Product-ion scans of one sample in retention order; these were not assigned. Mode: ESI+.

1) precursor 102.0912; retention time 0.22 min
60.0424:100
60.0788:27

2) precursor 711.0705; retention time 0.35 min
177.0321:16
285.0297:16
336.0334:49
338.0306:100
340.0272:35
391.0302:11
444.0304:30
446.0272:21
497.0302:13
499.0274:13

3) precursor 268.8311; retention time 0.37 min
104.9914:73
112.8955:47
186.9948:100
202.9709:9
268.8320:10

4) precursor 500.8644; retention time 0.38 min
136.9393:20
138.9374:36
202.9690:50
220.9409:22
238.9136:15
268.8315:24
284.9718:100
318.9196:25
320.9166:15
366.9795:30

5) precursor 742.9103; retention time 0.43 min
218.9431:66
234.9169:51
316.9207:100
480.9300:62
562.9296:60
578.8954:54
596.8724:87
644.9327:59
694.8542:64
742.9156:65

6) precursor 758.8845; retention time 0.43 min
300.9471:82
316.9200:80
480.9285:64
496.9048:54
562.9340:64
578.9052:81
660.9095:45
742.9139:50
743.4318:45
758.8813:100

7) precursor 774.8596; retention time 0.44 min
300.9518:37
316.9204:93
480.9266:100
496.9032:59
562.9302:55
578.9027:81
660.9160:47
676.8520:42
758.8846:97
774.8617:66

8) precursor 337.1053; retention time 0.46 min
215.0612:15
218.9423:13
243.0663:38
287.0551:19
300.9471:27
305.0674:30
331.0426:91
331.1512:53
331.2107:60
337.1048:100

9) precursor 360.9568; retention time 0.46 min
94.9289:41
136.9416:26
278.9530:39
331.0464:44
331.1485:24
331.2128:24
337.1029:100
337.1811:53
337.2279:41
360.9558:40

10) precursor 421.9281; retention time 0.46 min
218.9423:20
279.0339:15
279.9675:17
284.9750:25
300.9480:34
337.0999:30
360.9553:31
361.1201:31
383.3314:58
421.9320:100

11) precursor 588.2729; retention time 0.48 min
425.1378:100
562.9433:8
563.2966:6
563.3730:20
588.2674:24

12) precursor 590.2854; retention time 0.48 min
423.9503:11
425.1333:100
425.1630:11
529.1899:41
531.2108:18
563.2905:27
563.3184:12
563.3553:43
588.2497:47
588.2744:19

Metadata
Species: Mus musculus
Material: plasma
Treatment: maternal control diet, no BPA
Time: 10 months
Title: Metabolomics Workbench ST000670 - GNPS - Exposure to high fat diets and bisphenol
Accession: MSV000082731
